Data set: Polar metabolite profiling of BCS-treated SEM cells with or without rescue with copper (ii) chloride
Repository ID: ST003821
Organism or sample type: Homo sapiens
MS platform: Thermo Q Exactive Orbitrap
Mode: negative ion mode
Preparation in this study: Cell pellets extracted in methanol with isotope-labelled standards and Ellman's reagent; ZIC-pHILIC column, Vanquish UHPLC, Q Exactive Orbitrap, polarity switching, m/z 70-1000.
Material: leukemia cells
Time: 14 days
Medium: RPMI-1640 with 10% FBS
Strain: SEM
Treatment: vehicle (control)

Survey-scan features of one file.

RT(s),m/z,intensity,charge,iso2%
167,232.988,2.7e6,1,5
168,75.009,8.7e6,-,-
171,178.992,4.8e6,1,5
173,195.030,3.5e6,1,-
174,227.020,3.1e6,1,-
176,121.029,4.7e6,1,-
177,254.067,2.4e6,1,2
180,75.009,7.9e6,-,-
188,111.009,4.6e7,1,1
188,83.014,6.2e6,1,-
191,148.994,2.8e6,1,-
192,223.025,3.2e6,-,-
192,110.991,2.6e6,-,-
194,151.040,3.4e6,1,-
197,126.968,4.1e6,-,-
197,122.991,3.3e6,-,-
198,410.960,7.2e6,1,9
198,75.009,8.9e6,-,-
200,124.991,3.6e6,-,-
200,381.970,3.3e6,1,6
201,459.912,4.4e6,-,-
203,126.968,7.4e6,-,-
204,122.991,6.6e6,-,-
204,124.994,2.7e6,-,-
209,123.009,3.6e6,-,-
210,458.909,2.5e7,-,-
210,460.905,4.4e6,-,-
212,124.994,4.4e6,-,-
212,426.907,2.2e6,-,-
213,854.889,4.2e6,-,-
213,426.967,1.9e6,-,-
215,94.981,6.2e6,-,-
216,426.937,2.9e8,1,13
216,338.958,1.3e7,-,-
216,129.019,4.6e6,-,-
216,152.971,1.9e6,-,-
217,292.964,1.2e7,1,-
217,365.975,4.0e6,-,-
217,142.963,6.2e6,1,-
220,110.991,2.6e7,-,-
220,126.968,1.5e7,-,-
220,186.957,6.9e6,-,-
220,294.960,1.9e6,-,-
222,139.989,4.0e6,-,-
222,823.916,3.6e6,1,28
222,382.947,3.3e6,-,-
223,156.959,3.8e6,-,-
223,151.981,3.2e6,-,-
225,228.951,1.7e7,-,-
226,184.961,7.5e7,1,-
226,154.963,3.8e7,-,-
228,136.004,4.2e6,-,-
228,289.953,3.3e6,-,-
229,170.958,3.8e6,-,-
229,257.868,3.0e6,-,-
229,117.019,2.9e6,-,-
229,395.168,2.5e6,-,-
231,394.931,3.8e6,-,-
234,155.966,2.9e6,-,-
234,395.185,2.1e6,-,-
235,139.989,1.5e7,1,-
235,822.914,1.0e7,-,-
235,87.996,2.2e6,-,-
236,394.758,4.0e6,-,-
236,142.963,9.5e6,-,-
236,123.009,5.7e6,-,-
236,291.957,3.5e6,-,-
236,114.968,3.1e6,-,-
238,257.865,2.2e6,-,-
238,153.993,8.3e6,-,-
238,260.006,1.9e6,-,-
241,258.000,5.2e6,-,-
241,153.007,2.4e6,-,-
242,394.987,4.9e6,-,-
242,87.996,2.5e6,-,-
244,138.020,2.8e7,-,-
244,111.009,7.4e6,-,-
244,153.988,2.4e6,-,-
244,94.996,2.2e6,-,-
245,258.010,8.2e6,-,-
245,153.993,9.9e6,-,-
245,258.095,5.7e6,-,-
245,395.180,4.2e6,-,-
248,394.881,2.1e6,-,-
248,120.999,2.1e6,-,-
250,199.991,2.2e6,-,-
251,126.968,1.2e7,-,-
251,87.997,3.0e6,-,-
251,391.184,2.2e6,-,-
252,398.801,2.1e6,-,-
252,258.026,2.1e6,-,-
252,350.964,2.0e6,-,-
254,140.982,2.0e7,-,-
254,153.992,1.3e7,1,-
254,153.007,2.4e6,-,-
255,110.991,6.9e7,-,-
255,394.931,6.5e6,-,-
255,394.757,5.8e6,-,-
255,155.976,3.8e6,-,-
255,207.982,2.7e6,-,-
255,114.968,2.3e6,-,-
255,352.981,2.3e6,-,-
257,87.997,3.6e6,-,-
257,106.996,3.5e6,-,-
257,167.005,3.2e6,-,-
257,232.986,2.8e6,-,-
257,260.003,2.4e6,-,-
258,258.010,1.0e7,-,-
258,107.991,9.0e6,-,-
258,198.002,3.3e6,-,-
258,88.107,1.9e6,-,-
260,206.990,3.1e6,-,-
260,170.991,2.5e6,-,-
260,214.995,2.2e6,-,-
261,202.987,3.2e6,-,-
261,255.983,2.8e6,-,-
261,258.100,2.5e6,-,-
263,207.982,3.0e6,-,-
264,188.984,3.9e6,-,-
264,258.999,3.0e6,-,-
266,153.993,1.0e7,-,-
266,380.986,2.1e6,-,-
267,257.937,2.4e6,-,-
267,110.991,7.8e7,-,-
267,87.996,4.3e6,-,-
267,138.991,4.2e6,-,-
268,229.959,1.2e7,-,-
268,168.984,1.9e7,-,-
268,258.095,8.4e6,-,-
268,164.018,3.1e6,-,-
268,173.007,2.6e6,-,-
268,198.986,2.1e6,-,-
270,232.986,3.7e6,-,-
271,394.944,1.7e7,-,-
271,153.992,1.0e7,-,-
271,212.018,3.0e6,-,-
271,199.991,2.9e6,-,-
271,263.972,2.4e6,-,-
271,171.996,2.0e6,-,-
273,257.959,1.1e7,-,-
273,258.099,3.8e6,-,-
273,139.023,4.2e6,-,-
273,94.996,2.1e6,-,-
274,243.986,2.4e6,-,-
274,135.986,1.1e7,-,-
274,260.969,4.8e6,-,-
274,391.181,3.0e6,-,-
274,247.977,2.5e6,-,-
274,129.019,2.5e6,-,-
274,398.806,2.3e6,-,-
275,307.022,2.0e6,-,-
276,201.992,9.5e6,-,-
276,229.016,2.5e6,-,-
277,153.993,1.1e7,-,-
277,258.000,8.9e6,-,-
277,162.002,7.5e6,-,-
277,87.996,5.2e6,-,-
277,94.981,2.6e6,-,-
277,189.979,2.5e6,-,-
277,88.106,2.2e6,-,-
277,138.942,2.2e6,-,-
279,213.992,2.0e7,-,-
279,394.751,5.1e6,-,-
279,352.981,3.8e6,-,-
279,200.013,3.6e6,-,-
279,168.046,2.8e6,-,-
279,170.991,2.7e6,-,-
279,139.029,2.1e6,-,-
280,138.968,3.9e6,-,-
282,122.991,6.5e7,-,-
282,261.974,5.1e6,-,-
282,236.969,2.3e6,-,-
282,205.982,2.0e6,-,-
283,395.187,2.0e6,-,-
283,174.002,4.4e6,-,-
283,153.989,3.4e6,-,-
283,186.957,3.2e6,-,-
283,398.805,3.0e6,-,-
283,367.008,2.2e6,-,-
283,382.948,2.0e6,-,-
284,398.966,6.8e6,-,-
284,257.865,4.1e6,-,-
285,140.982,2.3e7,-,-
285,391.181,2.7e6,-,-
286,138.020,4.7e7,-,-
286,242.982,2.3e7,-,-
286,257.963,1.1e7,-,-
286,123.999,7.7e6,-,-
286,353.975,2.2e6,-,-
286,307.127,1.9e6,-,-
287,124.994,1.3e7,-,-
287,88.107,2.6e6,-,-
287,138.942,2.3e6,-,-
289,306.949,2.3e6,-,-
289,139.985,4.6e6,-,-
289,212.018,3.0e6,-,-
289,350.964,2.3e6,-,-
290,230.990,3.4e7,-,-
290,257.869,1.2e7,-,-
290,153.992,1.1e7,-,-
